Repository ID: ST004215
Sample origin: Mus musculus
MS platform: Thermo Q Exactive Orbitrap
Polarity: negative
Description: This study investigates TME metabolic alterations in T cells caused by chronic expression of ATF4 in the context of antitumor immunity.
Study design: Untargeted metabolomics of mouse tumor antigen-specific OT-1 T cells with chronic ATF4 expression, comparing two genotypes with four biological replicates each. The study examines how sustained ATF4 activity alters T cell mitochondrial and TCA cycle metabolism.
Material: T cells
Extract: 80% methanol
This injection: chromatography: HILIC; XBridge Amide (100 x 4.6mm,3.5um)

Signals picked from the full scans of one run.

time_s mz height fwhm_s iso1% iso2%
761 141.028 5.8e5 20 - -
761 838.049 5.2e5 18 - -
763 141.193 2.6e6 10 5 -
763 140.843 1.2e6 7 - -
763 141.035 6.2e5 13 - -
766 181.009 2.3e6 77 4 -
766 151.061 6.0e5 745 - -
771 60.017 2.6e6 17 - -
773 527.970 1.7e6 20 - -
773 99.006 9.5e5 86 - -
773 426.022 8.4e5 25 - -
773 549.952 6.7e5 17 16 -
777 89.025 3.7e7 7 - -
777 293.486 4.9e5 23 27 -
779 505.988 3.4e6 25 11 -
779 252.490 7.3e5 25 - -
779 141.193 5.2e5 5 - -
781 89.025 4.0e7 7 0 -
781 119.035 9.4e6 28 - -
784 60.017 2.2e6 7 - -
788 96.970 9.8e5 15 - -
789 89.025 4.4e7 15 - -
789 74.025 6.7e5 53 - -
791 116.072 1.5e7 24 - -
791 88.041 1.1e6 41 - -
794 142.020 1.9e6 25 - -
794 74.025 7.0e5 34 - -
803 60.017 2.0e6 5 - -
804 119.035 9.7e6 53 - -
808 89.025 4.6e7 8 0 -
810 482.961 1.6e6 31 12 4
810 402.995 6.5e5 27 12 -
813 116.072 1.5e7 29 - -
813 60.017 2.2e6 51 - -
813 191.020 1.0e6 37 8 -
813 611.148 8.4e5 17 - -
813 305.069 6.6e5 17 - -
815 133.014 6.0e5 90 - -
820 75.009 8.2e5 7 - -
825 89.025 4.9e7 20 0 -
828 145.098 7.1e5 640 - -
830 61.018 1.0e6 119 - -
830 88.041 9.9e5 17 - -
832 89.025 4.9e7 10 0 -
833 87.009 6.8e5 7 - -
835 96.970 1.6e6 48 - -
842 96.970 1.7e6 15 - -
847 481.977 7.1e5 15 10 3
857 60.017 2.0e6 5 - -
857 74.025 7.7e5 29 - -
857 92.035 5.3e5 21 - -
859 60.017 2.0e6 5 - -
864 88.041 1.0e6 60 - -
866 89.025 5.1e7 10 - -
866 111.020 6.7e5 126 - -
866 521.983 6.5e5 19 13 5
866 102.020 6.0e5 126 - -
869 60.017 2.1e6 17 - -
869 87.009 7.8e5 36 - -
876 117.019 6.5e5 294 - -
881 89.025 5.3e7 12 - -
883 60.017 2.1e6 5 1 -
883 92.035 5.0e5 14 - -
886 60.017 2.0e6 7 1 -
888 89.025 5.2e7 9 - -
891 60.017 2.1e6 36 - -
893 89.025 5.5e7 14 - -
893 87.009 7.9e5 17 - -
897 92.035 5.4e5 14 - -
902 96.970 1.4e6 14 - -
903 92.035 5.5e5 12 - -
905 116.072 1.5e7 116 - -
912 88.041 1.0e6 46 4 -
914 89.025 5.5e7 17 - -
914 74.025 7.0e5 82 - -
917 87.009 8.0e5 20 - -
917 92.035 5.8e5 29 - -
919 119.035 9.7e6 116 4 -
920 111.020 6.5e5 304 - -
924 60.017 2.1e6 5 - -
924 96.970 1.5e6 10 - -
927 75.009 9.2e5 14 - -
929 60.017 2.0e6 10 - -
932 87.009 8.4e5 51 - -
932 102.020 5.6e5 240 - -
936 60.017 2.1e6 5 - -
937 89.025 5.4e7 14 - -
939 96.970 1.3e6 10 - -
941 60.017 1.9e6 7 - -
944 92.035 5.5e5 32 - -
953 89.025 5.7e7 10 - -
953 75.009 9.4e5 12 - -
954 60.017 2.0e6 15 - -
956 89.025 5.3e7 17 0 -
959 60.017 1.9e6 7 - -
961 96.970 1.3e6 19 - -
963 89.025 5.7e7 15 - -
963 88.041 9.6e5 24 - -
970 96.970 1.2e6 7 - -
973 119.035 9.4e6 76 - -
